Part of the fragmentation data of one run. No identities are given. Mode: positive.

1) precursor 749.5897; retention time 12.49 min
peak 108.0819 I=5 | peak 147.1134 I=6 | peak 184.0648 I=5 | peak 269.2459 I=7 | peak 307.2787 I=5 | peak 308.2657 I=9 | peak 309.2719 I=6 | peak 469.2924 I=9 | peak 747.5760 I=7 | peak 749.5864 I=100

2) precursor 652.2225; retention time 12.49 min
peak 133.0965 I=2 | peak 255.2298 I=6 | peak 256.2314 I=3 | peak 277.1740 I=2 | peak 337.1018 I=100 | peak 338.1055 I=22 | peak 339.1120 I=3 | peak 343.2213 I=2 | peak 586.5223 I=2 | peak 649.4810 I=2

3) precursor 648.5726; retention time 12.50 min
peak 161.1293 I=1 | peak 255.2286 I=27 | peak 256.2317 I=6 | peak 283.2645 I=1 | peak 307.1826 I=1 | peak 308.1926 I=2 | peak 309.2734 I=3 | peak 319.1865 I=3 | peak 337.1029 I=100 | peak 338.1063 I=11

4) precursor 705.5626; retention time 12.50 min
peak 267.1502 I=3 | peak 308.2589 I=5 | peak 309.2740 I=6 | peak 365.1332 I=100 | peak 366.1348 I=12 | peak 639.4923 I=12 | peak 640.4982 I=5 | peak 703.5170 I=4 | peak 703.5552 I=7 | peak 705.5632 I=32

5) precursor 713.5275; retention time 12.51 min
peak 153.0876 I=13 | peak 401.2255 I=100 | peak 402.2317 I=30 | peak 403.2399 I=9 | peak 431.3361 I=9 | peak 455.3103 I=15 | peak 586.5174 I=13 | peak 687.8231 I=9 | peak 711.5531 I=37 | peak 713.5323 I=72

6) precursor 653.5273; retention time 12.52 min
peak 195.0993 I=4 | peak 317.1657 I=2 | peak 337.1019 I=100 | peak 338.1056 I=25 | peak 339.0990 I=2 | peak 343.2216 I=3 | peak 371.2542 I=3 | peak 586.5163 I=1 | peak 651.5526 I=4 | peak 653.5296 I=27

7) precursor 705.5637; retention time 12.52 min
peak 297.1675 I=4 | peak 307.2590 I=6 | peak 365.1343 I=100 | peak 366.1317 I=12 | peak 607.3875 I=4 | peak 639.4933 I=12 | peak 640.4947 I=3 | peak 686.7955 I=4 | peak 703.5477 I=8 | peak 705.5650 I=49

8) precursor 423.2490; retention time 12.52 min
peak 109.0973 I=7 | peak 134.9802 I=15 | peak 135.1066 I=8 | peak 152.9916 I=55 | peak 162.9764 I=49 | peak 170.9990 I=5 | peak 180.9861 I=100 | peak 187.1501 I=6 | peak 198.9961 I=8 | peak 363.2077 I=8

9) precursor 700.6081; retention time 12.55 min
peak 115.0675 I=4 | peak 151.1441 I=5 | peak 159.1271 I=4 | peak 307.2610 I=100 | peak 308.2606 I=9 | peak 387.2390 I=4 | peak 389.2266 I=7 | peak 631.4771 I=5 | peak 697.5590 I=26 | peak 698.5547 I=21

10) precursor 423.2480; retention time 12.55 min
peak 134.9787 I=14 | peak 135.1104 I=6 | peak 152.9906 I=42 | peak 162.9763 I=39 | peak 180.9861 I=100 | peak 181.9867 I=5 | peak 225.1094 I=6 | peak 391.1238 I=5

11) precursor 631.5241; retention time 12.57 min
peak 281.2444 I=34 | peak 283.2571 I=50 | peak 319.1841 I=56 | peak 319.2191 I=25 | peak 321.2422 I=16 | peak 345.2430 I=29 | peak 347.2225 I=17 | peak 629.4608 I=31 | peak 629.5142 I=94 | peak 631.5247 I=100

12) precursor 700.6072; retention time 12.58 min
peak 115.0708 I=7 | peak 186.1255 I=8 | peak 307.2603 I=100 | peak 308.2636 I=31 | peak 309.2764 I=7 | peak 327.2381 I=7 | peak 387.2278 I=7 | peak 686.4357 I=7 | peak 697.5554 I=61 | peak 698.5620 I=36

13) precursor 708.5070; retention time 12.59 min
peak 365.1334 I=100 | peak 366.1349 I=24 | peak 495.2613 I=34 | peak 551.3284 I=29 | peak 607.3873 I=36 | peak 639.4958 I=24 | peak 663.4534 I=31 | peak 664.4537 I=17 | peak 705.5623 I=41 | peak 706.5587 I=34

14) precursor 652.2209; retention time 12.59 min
peak 195.0959 I=3 | peak 255.2288 I=3 | peak 256.2341 I=2 | peak 337.1018 I=100 | peak 338.1058 I=18 | peak 339.1077 I=3 | peak 586.5092 I=2 | peak 649.4717 I=1 | peak 649.5226 I=1 | peak 650.5073 I=2

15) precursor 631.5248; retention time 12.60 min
peak 283.2610 I=61 | peak 309.2752 I=37 | peak 319.1860 I=65 | peak 321.2322 I=30 | peak 323.2538 I=23 | peak 327.2247 I=17 | peak 345.2346 I=16 | peak 347.2575 I=16 | peak 629.5099 I=73 | peak 631.5192 I=100

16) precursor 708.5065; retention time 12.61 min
peak 365.1332 I=100 | peak 366.1389 I=28 | peak 495.2566 I=18 | peak 551.3250 I=30 | peak 607.3874 I=41 | peak 639.4847 I=36 | peak 663.4490 I=41 | peak 664.4573 I=25 | peak 705.5594 I=75 | peak 706.5634 I=38

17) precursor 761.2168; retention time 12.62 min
peak 100.1068 I=60 | peak 117.0869 I=71 | peak 157.1189 I=59 | peak 175.1300 I=84 | peak 184.0717 I=100 | peak 233.1711 I=70 | peak 291.2150 I=54 | peak 445.2306 I=53 | peak 447.2959 I=47 | peak 737.4979 I=62

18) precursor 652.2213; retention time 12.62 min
peak 149.0894 I=1 | peak 255.2258 I=6 | peak 256.2313 I=2 | peak 295.1841 I=2 | peak 337.1015 I=100 | peak 337.1603 I=1 | peak 338.1031 I=20 | peak 339.1115 I=2 | peak 649.4894 I=1 | peak 649.5306 I=1

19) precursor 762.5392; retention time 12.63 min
peak 117.0879 I=48 | peak 175.1284 I=80 | peak 184.0708 I=100 | peak 233.1706 I=56 | peak 447.2930 I=66 | peak 505.3328 I=34 | peak 679.4565 I=44 | peak 719.5116 I=30 | peak 759.5643 I=29 | peak 760.5825 I=43

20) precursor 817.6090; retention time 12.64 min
peak 117.0863 I=42 | peak 157.1185 I=39 | peak 175.1289 I=42 | peak 337.1020 I=89 | peak 447.2904 I=31 | peak 505.4194 I=54 | peak 654.5954 I=100 | peak 655.5999 I=56 | peak 814.6712 I=40 | peak 815.6692 I=27

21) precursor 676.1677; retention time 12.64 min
peak 117.0859 I=6 | peak 281.2476 I=9 | peak 337.1022 I=48 | peak 338.1061 I=9 | peak 365.1338 I=100 | peak 366.1356 I=9 | peak 551.3266 I=8 | peak 607.3896 I=11 | peak 663.4521 I=27 | peak 673.5253 I=6

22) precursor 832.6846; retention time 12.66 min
peak 175.1245 I=20 | peak 177.1051 I=15 | peak 187.1428 I=12 | peak 249.1032 I=13 | peak 307.2607 I=100 | peak 311.2970 I=34 | peak 547.4079 I=13 | peak 830.6125 I=12 | peak 830.6489 I=11 | peak 832.6780 I=45

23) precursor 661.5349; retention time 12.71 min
peak 307.2642 I=9 | peak 309.2701 I=20 | peak 361.2271 I=9 | peak 439.1980 I=11 | peak 495.2622 I=26 | peak 551.3242 I=19 | peak 607.3906 I=14 | peak 608.3899 I=10 | peak 659.5139 I=17 | peak 661.5345 I=100

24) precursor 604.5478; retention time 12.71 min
peak 121.0966 I=6 | peak 135.1132 I=10 | peak 255.2288 I=100 | peak 256.2288 I=12 | peak 261.1062 I=7 | peak 283.2583 I=14 | peak 291.1884 I=12 | peak 305.2525 I=6 | peak 327.2234 I=14 | peak 365.1320 I=38

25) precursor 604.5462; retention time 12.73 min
peak 233.1089 I=10 | peak 235.1246 I=11 | peak 255.2293 I=100 | peak 256.2338 I=15 | peak 261.1086 I=14 | peak 283.2538 I=14 | peak 291.1918 I=13 | peak 321.2384 I=11 | peak 365.1304 I=37 | peak 417.3332 I=11

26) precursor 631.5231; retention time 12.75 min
peak 281.2441 I=33 | peak 283.2622 I=17 | peak 319.1844 I=51 | peak 319.2217 I=18 | peak 321.2355 I=39 | peak 322.2430 I=11 | peak 323.2511 I=11 | peak 347.2524 I=15 | peak 629.5092 I=26 | peak 631.5219 I=100

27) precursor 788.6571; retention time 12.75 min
peak 124.0790 I=16 | peak 184.0668 I=25 | peak 289.2539 I=11 | peak 307.2607 I=100 | peak 308.2643 I=21 | peak 311.2958 I=9 | peak 445.2291 I=27 | peak 723.5383 I=19 | peak 785.6222 I=10 | peak 788.6606 I=24

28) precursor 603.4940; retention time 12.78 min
peak 255.2297 I=100 | peak 256.2343 I=10 | peak 261.1057 I=25 | peak 283.2570 I=19 | peak 293.2020 I=10 | peak 309.2798 I=11 | peak 365.1333 I=78 | peak 366.1386 I=11 | peak 601.4759 I=20 | peak 603.4877 I=27

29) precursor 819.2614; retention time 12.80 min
peak 117.0840 I=59 | peak 157.1190 I=36 | peak 175.1294 I=39 | peak 233.1719 I=100 | peak 291.2149 I=63 | peak 505.3337 I=56 | peak 636.5847 I=38 | peak 654.5969 I=60 | peak 679.4550 I=39 | peak 737.4952 I=39

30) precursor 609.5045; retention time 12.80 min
peak 111.1150 I=10 | peak 151.1434 I=6 | peak 158.9592 I=6 | peak 247.2416 I=8 | peak 265.2563 I=8 | peak 327.2276 I=20 | peak 337.1027 I=9 | peak 607.4579 I=8 | peak 607.5106 I=6 | peak 609.4993 I=100

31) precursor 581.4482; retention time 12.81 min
peak 95.0818 I=7 | peak 128.0751 I=8 | peak 193.1534 I=10 | peak 268.1585 I=7 | peak 299.1169 I=9 | peak 299.1902 I=99 | peak 300.1939 I=8 | peak 327.2245 I=100 | peak 328.2293 I=21 | peak 581.4507 I=21

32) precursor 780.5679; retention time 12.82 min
peak 115.0706 I=36 | peak 117.0880 I=69 | peak 157.1184 I=72 | peak 175.1288 I=76 | peak 233.1703 I=100 | peak 447.2885 I=39 | peak 496.3217 I=37 | peak 621.4155 I=42 | peak 777.6123 I=43 | peak 780.5748 I=60

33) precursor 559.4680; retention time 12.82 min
peak 255.2352 I=34 | peak 256.2297 I=9 | peak 297.2587 I=9 | peak 305.2362 I=18 | peak 327.2246 I=10 | peak 328.2232 I=11 | peak 329.2369 I=9 | peak 556.4373 I=20 | peak 557.4419 I=21 | peak 559.4664 I=100

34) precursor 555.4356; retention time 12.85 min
peak 153.1271 I=5 | peak 177.1228 I=4 | peak 191.1812 I=4 | peak 259.1693 I=4 | peak 265.2507 I=5 | peak 273.1761 I=45 | peak 273.3100 I=4 | peak 327.2251 I=100 | peak 328.2278 I=22 | peak 555.4321 I=31

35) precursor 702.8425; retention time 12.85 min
peak 117.0872 I=14 | peak 157.1185 I=12 | peak 175.1294 I=19 | peak 233.1738 I=17 | peak 291.2151 I=16 | peak 307.2608 I=100 | peak 308.2627 I=17 | peak 365.1351 I=18 | peak 621.4148 I=12 | peak 700.6115 I=17

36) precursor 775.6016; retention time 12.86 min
peak 117.0863 I=30 | peak 175.1312 I=24 | peak 184.0712 I=36 | peak 313.2683 I=27 | peak 333.2743 I=29 | peak 339.2891 I=37 | peak 555.4402 I=21 | peak 737.4918 I=25 | peak 773.5663 I=29 | peak 775.6031 I=100

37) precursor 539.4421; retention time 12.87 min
peak 95.0806 I=21 | peak 95.1112 I=9 | peak 123.1126 I=9 | peak 154.1279 I=9 | peak 219.2102 I=23 | peak 227.1394 I=100 | peak 237.2154 I=10 | peak 247.2338 I=10 | peak 265.2480 I=10 | peak 539.4417 I=41

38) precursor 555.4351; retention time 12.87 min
peak 139.1044 I=9 | peak 219.2110 I=8 | peak 220.2127 I=8 | peak 247.2390 I=28 | peak 273.1788 I=100 | peak 278.2843 I=8 | peak 299.1914 I=12 | peak 327.2238 I=98 | peak 328.2287 I=26 | peak 555.4382 I=44

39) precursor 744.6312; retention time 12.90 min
peak 133.0851 I=8 | peak 307.2596 I=100 | peak 308.2671 I=15 | peak 325.2125 I=12 | peak 327.2241 I=10 | peak 463.3139 I=6 | peak 607.4635 I=29 | peak 608.4720 I=29 | peak 609.4830 I=6 | peak 742.5619 I=9

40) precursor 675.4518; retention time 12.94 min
peak 325.2084 I=32 | peak 326.2094 I=8 | peak 327.2209 I=20 | peak 337.1015 I=50 | peak 361.2353 I=19 | peak 362.2354 I=7 | peak 365.1338 I=100 | peak 607.4662 I=62 | peak 608.4675 I=24 | peak 673.5344 I=15

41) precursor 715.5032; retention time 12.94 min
peak 281.2474 I=9 | peak 289.1530 I=17 | peak 309.2781 I=8 | peak 401.2311 I=27 | peak 403.2407 I=15 | peak 449.2018 I=10 | peak 581.4389 I=12 | peak 712.5474 I=13 | peak 713.5194 I=12 | peak 715.5012 I=100

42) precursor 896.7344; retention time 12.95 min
peak 157.1158 I=8 | peak 264.1746 I=10 | peak 267.1699 I=9 | peak 283.2640 I=28 | peak 337.1027 I=100 | peak 338.1046 I=23 | peak 585.4832 I=58 | peak 893.7086 I=11 | peak 894.7640 I=8 | peak 896.7382 I=91

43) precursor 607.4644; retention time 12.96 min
peak 135.1163 I=6 | peak 255.2290 I=26 | peak 256.2326 I=7 | peak 265.2512 I=10 | peak 311.2960 I=6 | peak 325.2084 I=100 | peak 326.2121 I=14 | peak 327.2231 I=80 | peak 328.2248 I=23 | peak 607.4644 I=54

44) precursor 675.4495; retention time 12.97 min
peak 325.2092 I=31 | peak 327.2251 I=42 | peak 337.1018 I=56 | peak 361.2245 I=15 | peak 362.2394 I=12 | peak 365.1331 I=100 | peak 607.4642 I=96 | peak 608.4676 I=33 | peak 609.4639 I=13 | peak 673.5297 I=17

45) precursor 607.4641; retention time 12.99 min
peak 247.2401 I=8 | peak 248.2371 I=5 | peak 255.2281 I=22 | peak 256.2303 I=5 | peak 265.2534 I=7 | peak 325.2080 I=100 | peak 326.2114 I=10 | peak 327.2240 I=88 | peak 328.2253 I=10 | peak 607.4670 I=53

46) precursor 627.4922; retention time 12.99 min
peak 281.2460 I=28 | peak 291.1866 I=12 | peak 305.2448 I=12 | peak 309.2742 I=17 | peak 319.2274 I=16 | peak 321.2322 I=23 | peak 345.2361 I=40 | peak 347.2512 I=18 | peak 625.5473 I=13 | peak 627.4904 I=100

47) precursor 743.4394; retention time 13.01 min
peak 307.2623 I=64 | peak 308.2643 I=12 | peak 325.2088 I=26 | peak 327.2247 I=25 | peak 429.2770 I=10 | peak 607.4647 I=100 | peak 608.4638 I=45 | peak 609.4688 I=17 | peak 675.5007 I=20 | peak 741.5559 I=11

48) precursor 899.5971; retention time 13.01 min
peak 283.2589 I=36 | peak 284.2653 I=9 | peak 337.1015 I=100 | peak 338.1026 I=17 | peak 585.4854 I=24 | peak 586.4896 I=12 | peak 896.7271 I=11 | peak 897.5934 I=5 | peak 897.6736 I=11 | peak 897.7447 I=8

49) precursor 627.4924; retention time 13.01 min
peak 149.1277 I=16 | peak 265.2465 I=13 | peak 279.2225 I=15 | peak 281.2448 I=34 | peak 319.2245 I=37 | peak 326.1972 I=12 | peak 334.2272 I=16 | peak 345.2353 I=32 | peak 625.4974 I=18 | peak 627.4858 I=100

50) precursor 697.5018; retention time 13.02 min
peak 115.0726 I=18 | peak 117.0862 I=23 | peak 157.1193 I=15 | peak 175.1275 I=29 | peak 233.1721 I=16 | peak 307.2614 I=100 | peak 349.2524 I=10 | peak 505.3310 I=10 | peak 621.4145 I=10 | peak 695.5760 I=12

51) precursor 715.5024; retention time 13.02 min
peak 247.1592 I=11 | peak 307.2584 I=20 | peak 309.2728 I=24 | peak 401.2000 I=12 | peak 403.2434 I=22 | peak 449.1997 I=24 | peak 711.5593 I=15 | peak 712.5576 I=19 | peak 713.5445 I=34 | peak 715.4956 I=100

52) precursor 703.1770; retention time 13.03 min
peak 117.0873 I=59 | peak 175.1294 I=83 | peak 186.1206 I=54 | peak 233.1713 I=68 | peak 307.2604 I=100 | peak 365.1340 I=92 | peak 447.2916 I=56 | peak 505.3323 I=49 | peak 563.3749 I=55 | peak 621.4158 I=56

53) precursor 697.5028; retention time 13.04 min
peak 117.0872 I=30 | peak 157.1180 I=18 | peak 175.1263 I=55 | peak 233.1699 I=38 | peak 291.2161 I=31 | peak 307.2614 I=100 | peak 308.2654 I=13 | peak 313.1955 I=13 | peak 447.2902 I=25 | peak 695.5579 I=31

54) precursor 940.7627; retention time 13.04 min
peak 93.0652 I=12 | peak 283.2605 I=100 | peak 284.2625 I=31 | peak 307.2623 I=26 | peak 309.2739 I=13 | peak 595.4703 I=11 | peak 602.4586 I=12 | peak 937.8036 I=12 | peak 938.6979 I=10 | peak 940.7587 I=78

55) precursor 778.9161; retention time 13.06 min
peak 117.0873 I=83 | peak 157.1181 I=75 | peak 175.1286 I=80 | peak 215.1430 I=49 | peak 233.1728 I=100 | peak 389.2464 I=51 | peak 447.2899 I=60 | peak 563.3719 I=51 | peak 679.4545 I=52 | peak 737.5106 I=54

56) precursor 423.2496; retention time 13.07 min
peak 80.9715 I=7 | peak 134.9783 I=20 | peak 152.9906 I=65 | peak 162.9740 I=37 | peak 163.0021 I=6 | peak 172.1476 I=8 | peak 180.9859 I=100 | peak 237.0462 I=9 | peak 259.1665 I=6 | peak 338.1047 I=6

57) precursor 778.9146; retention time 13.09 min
peak 117.0871 I=74 | peak 157.1186 I=50 | peak 175.1305 I=100 | peak 186.1214 I=29 | peak 233.1707 I=88 | peak 291.2156 I=41 | peak 389.2484 I=39 | peak 505.3377 I=48 | peak 563.3733 I=32 | peak 621.4191 I=29

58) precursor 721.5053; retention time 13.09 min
peak 133.0882 I=11 | peak 301.2059 I=15 | peak 437.2962 I=11 | peak 497.2723 I=30 | peak 609.3889 I=20 | peak 634.4917 I=11 | peak 675.4919 I=100 | peak 676.4932 I=55 | peak 677.5102 I=22 | peak 719.5632 I=14

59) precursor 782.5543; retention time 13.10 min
peak 115.0712 I=44 | peak 117.0869 I=69 | peak 157.1193 I=49 | peak 175.1297 I=100 | peak 233.1734 I=69 | peak 389.2491 I=46 | peak 447.2925 I=44 | peak 496.3316 I=43 | peak 679.4613 I=50 | peak 782.5623 I=58

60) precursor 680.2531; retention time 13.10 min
peak 243.0954 I=1 | peak 337.1018 I=40 | peak 338.1066 I=6 | peak 365.1339 I=100 | peak 366.1372 I=25 | peak 367.1391 I=3 | peak 371.2537 I=1 | peak 677.5637 I=1

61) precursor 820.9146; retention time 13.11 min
peak 115.0705 I=42 | peak 117.0868 I=100 | peak 157.1175 I=33 | peak 175.1296 I=61 | peak 233.1729 I=79 | peak 302.2044 I=36 | peak 621.4133 I=44 | peak 679.4552 I=37 | peak 737.4908 I=47 | peak 795.5488 I=39

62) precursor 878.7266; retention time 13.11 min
peak 309.2758 I=100 | peak 310.2778 I=12 | peak 311.2917 I=7 | peak 365.1346 I=10 | peak 607.4597 I=18 | peak 608.4614 I=8 | peak 743.4683 I=7 | peak 812.4756 I=11 | peak 875.6686 I=7 | peak 878.7310 I=34

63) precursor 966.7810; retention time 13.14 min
peak 133.0817 I=10 | peak 149.0920 I=8 | peak 177.1094 I=7 | peak 221.1358 I=9 | peak 287.1679 I=8 | peak 309.2763 I=100 | peak 310.2755 I=20 | peak 607.4725 I=8 | peak 963.7295 I=7 | peak 966.7881 I=45

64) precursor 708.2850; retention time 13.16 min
peak 365.1341 I=100 | peak 366.1397 I=20 | peak 389.2477 I=5 | peak 409.2622 I=6 | peak 447.2944 I=8 | peak 525.3461 I=5 | peak 679.4594 I=7 | peak 705.5717 I=6 | peak 706.1481 I=44 | peak 706.4827 I=56

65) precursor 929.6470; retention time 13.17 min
peak 311.2925 I=5 | peak 337.1035 I=100 | peak 338.1046 I=13 | peak 339.1071 I=5 | peak 365.1341 I=38 | peak 366.1411 I=9 | peak 615.5319 I=63 | peak 616.5374 I=26 | peak 617.5436 I=12 | peak 927.7003 I=6

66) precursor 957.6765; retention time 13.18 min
peak 226.9495 I=4 | peak 283.2632 I=3 | peak 309.2707 I=5 | peak 365.1340 I=100 | peak 366.1378 I=23 | peak 615.5293 I=18 | peak 616.5385 I=16 | peak 617.5202 I=5 | peak 641.5109 I=5 | peak 642.5221 I=3

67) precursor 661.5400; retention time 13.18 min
peak 133.0836 I=15 | peak 166.0867 I=21 | peak 177.1067 I=27 | peak 221.1355 I=15 | peak 242.1613 I=14 | peak 309.2744 I=14 | peak 320.8599 I=12 | peak 365.1312 I=13 | peak 375.1935 I=12 | peak 661.5347 I=100

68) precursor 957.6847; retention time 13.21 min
peak 177.1043 I=6 | peak 226.9509 I=5 | peak 283.2588 I=7 | peak 309.2713 I=5 | peak 365.1338 I=100 | peak 366.1356 I=21 | peak 615.5298 I=25 | peak 616.5317 I=6 | peak 617.5494 I=6 | peak 954.6868 I=5

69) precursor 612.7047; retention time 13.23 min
peak 89.0554 I=24 | peak 133.0818 I=90 | peak 177.1098 I=82 | peak 188.1017 I=53 | peak 221.1363 I=84 | peak 247.2442 I=38 | peak 265.2503 I=63 | peak 283.1732 I=34 | peak 311.2925 I=100 | peak 610.8406 I=41

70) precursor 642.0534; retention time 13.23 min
peak 133.0823 I=96 | peak 166.0899 I=28 | peak 177.1068 I=96 | peak 188.0974 I=25 | peak 210.1118 I=27 | peak 283.1716 I=37 | peak 325.1941 I=100 | peak 337.1009 I=71 | peak 437.2333 I=25 | peak 607.4626 I=38

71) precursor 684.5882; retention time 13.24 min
peak 133.1146 I=100 | peak 166.1274 I=19 | peak 177.1527 I=90 | peak 188.1459 I=48 | peak 210.1650 I=22 | peak 221.1880 I=44 | peak 232.1840 I=38 | peak 283.2428 I=32 | peak 365.2274 I=21 | peak 366.2288 I=19

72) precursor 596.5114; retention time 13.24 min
peak 89.0776 I=25 | peak 133.1151 I=94 | peak 166.1275 I=23 | peak 177.1525 I=100 | peak 188.1453 I=41 | peak 210.1637 I=21 | peak 221.1901 I=33 | peak 232.1830 I=21 | peak 254.2020 I=24 | peak 283.2427 I=36

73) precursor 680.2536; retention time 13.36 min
peak 89.0546 I=4 | peak 124.0774 I=2 | peak 133.0822 I=10 | peak 177.1081 I=8 | peak 221.1345 I=2 | peak 337.1017 I=48 | peak 338.1055 I=10 | peak 365.1334 I=100 | peak 366.1372 I=20 | peak 367.1397 I=3

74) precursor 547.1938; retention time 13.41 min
peak 133.0817 I=3 | peak 177.1082 I=2 | peak 218.1001 I=2 | peak 221.1316 I=2 | peak 233.0754 I=12 | peak 234.0754 I=3 | peak 250.9424 I=2 | peak 337.1024 I=100 | peak 338.1045 I=19 | peak 339.1104 I=2

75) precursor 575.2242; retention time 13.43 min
peak 89.0570 I=3 | peak 133.0811 I=7 | peak 177.1076 I=4 | peak 261.1064 I=55 | peak 262.1165 I=12 | peak 337.1030 I=100 | peak 338.1015 I=27 | peak 339.1144 I=4 | peak 365.1334 I=60 | peak 366.1379 I=17

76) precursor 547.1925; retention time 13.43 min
peak 89.0543 I=2 | peak 133.0824 I=2 | peak 218.1030 I=2 | peak 233.0771 I=12 | peak 234.0800 I=2 | peak 235.0731 I=2 | peak 337.1030 I=100 | peak 338.1057 I=16 | peak 425.2253 I=2 | peak 487.9052 I=1

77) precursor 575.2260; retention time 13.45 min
peak 133.0798 I=5 | peak 177.1098 I=7 | peak 233.0657 I=6 | peak 261.1064 I=35 | peak 262.1086 I=9 | peak 337.1028 I=100 | peak 338.1068 I=20 | peak 365.1369 I=60 | peak 366.1334 I=7 | peak 367.1385 I=4

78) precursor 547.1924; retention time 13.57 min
peak 215.0152 I=4 | peak 233.0759 I=18 | peak 337.1019 I=100 | peak 338.1052 I=19 | peak 371.0785 I=2 | peak 383.1087 I=3 | peak 387.8189 I=3 | peak 389.0818 I=2 | peak 399.0785 I=4 | peak 417.1030 I=2

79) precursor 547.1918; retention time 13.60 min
peak 115.9558 I=2 | peak 149.0557 I=5 | peak 174.0705 I=4 | peak 201.1577 I=2 | peak 233.0742 I=20 | peak 337.1023 I=100 | peak 338.1046 I=16 | peak 339.1086 I=2 | peak 399.0717 I=4 | peak 417.0863 I=6

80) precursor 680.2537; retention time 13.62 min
peak 133.0826 I=2 | peak 177.1074 I=1 | peak 243.0974 I=1 | peak 337.1025 I=52 | peak 338.1080 I=9 | peak 339.1055 I=2 | peak 365.1340 I=100 | peak 366.1371 I=23 | peak 367.1397 I=4

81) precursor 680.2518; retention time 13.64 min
peak 177.1077 I=2 | peak 337.1023 I=46 | peak 338.1048 I=11 | peak 339.1038 I=1 | peak 365.1332 I=100 | peak 366.1362 I=20 | peak 367.1404 I=4

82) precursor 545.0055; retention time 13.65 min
peak 133.0826 I=7 | peak 147.0341 I=4 | peak 149.0569 I=6 | peak 226.8399 I=3 | peak 233.0733 I=18 | peak 337.1005 I=100 | peak 338.1031 I=27 | peak 399.0738 I=5 | peak 417.0848 I=4 | peak 483.2331 I=3

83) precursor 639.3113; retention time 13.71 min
peak 105.0322 I=7 | peak 106.0286 I=8 | peak 149.0573 I=9 | peak 190.8258 I=11 | peak 325.1950 I=100 | peak 326.1987 I=23 | peak 337.1053 I=88 | peak 338.1001 I=16 | peak 517.5699 I=10 | peak 551.7435 I=7

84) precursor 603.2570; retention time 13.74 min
peak 210.9617 I=8 | peak 238.9995 I=9 | peak 253.8897 I=10 | peak 261.1055 I=41 | peak 262.1123 I=10 | peak 291.1874 I=10 | peak 337.1026 I=10 | peak 365.1336 I=100 | peak 366.1401 I=31 | peak 399.0822 I=9

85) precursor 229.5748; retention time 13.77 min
peak 77.0327 I=8 | peak 105.0293 I=100 | peak 105.0893 I=9 | peak 106.0360 I=19 | peak 131.9656 I=11 | peak 144.9691 I=8 | peak 149.0554 I=82 | peak 150.0554 I=15 | peak 201.0031 I=10 | peak 215.0218 I=11

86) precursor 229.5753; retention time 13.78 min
peak 105.0286 I=100 | peak 106.0335 I=11 | peak 113.9526 I=11 | peak 136.1185 I=10 | peak 149.0573 I=59 | peak 150.0611 I=15 | peak 151.0635 I=9 | peak 178.9985 I=14 | peak 215.0206 I=11 | peak 226.8568 I=9

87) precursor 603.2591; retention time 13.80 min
peak 168.0071 I=13 | peak 261.1097 I=11 | peak 296.9195 I=11 | peak 337.1047 I=30 | peak 338.1005 I=8 | peak 360.7663 I=8 | peak 365.1373 I=100 | peak 366.1343 I=31 | peak 417.0776 I=9 | peak 435.0884 I=8

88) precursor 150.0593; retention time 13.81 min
peak 77.0357 I=16 | peak 82.0083 I=7 | peak 90.8981 I=4 | peak 92.8974 I=7 | peak 92.9200 I=4 | peak 105.0295 I=100 | peak 106.0630 I=7 | peak 120.0702 I=9 | peak 135.0938 I=12

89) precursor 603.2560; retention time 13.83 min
peak 197.0076 I=6 | peak 261.1095 I=28 | peak 277.0074 I=6 | peak 337.0989 I=10 | peak 342.9113 I=6 | peak 352.9449 I=7 | peak 365.1324 I=100 | peak 366.1435 I=19 | peak 453.6936 I=7 | peak 555.7794 I=6

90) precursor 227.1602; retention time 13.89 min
peak 77.0468 I=14 | peak 105.0300 I=100 | peak 106.0304 I=13 | peak 110.9687 I=10 | peak 116.9699 I=10 | peak 120.9126 I=10 | peak 149.0571 I=24 | peak 150.9819 I=16 | peak 155.9939 I=11 | peak 215.0160 I=12

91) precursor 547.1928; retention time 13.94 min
peak 151.0572 I=1 | peak 233.0740 I=17 | peak 233.1056 I=2 | peak 247.0078 I=1 | peak 334.8210 I=1 | peak 337.1020 I=100 | peak 338.1054 I=21 | peak 345.0323 I=2 | peak 355.2187 I=1 | peak 444.4751 I=1

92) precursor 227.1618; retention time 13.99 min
peak 77.0339 I=17 | peak 93.0639 I=7 | peak 105.0276 I=100 | peak 132.9631 I=9 | peak 149.0548 I=27 | peak 168.9189 I=9 | peak 170.9907 I=9 | peak 183.9718 I=7 | peak 186.9864 I=7 | peak 215.0191 I=10

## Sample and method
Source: Homo sapiens
Acquired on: maXis
Study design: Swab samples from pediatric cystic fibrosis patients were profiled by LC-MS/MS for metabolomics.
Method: maXis LC-MS/MS
Clinical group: pediatric cystic fibrosis
Project: Pediatric CF samples
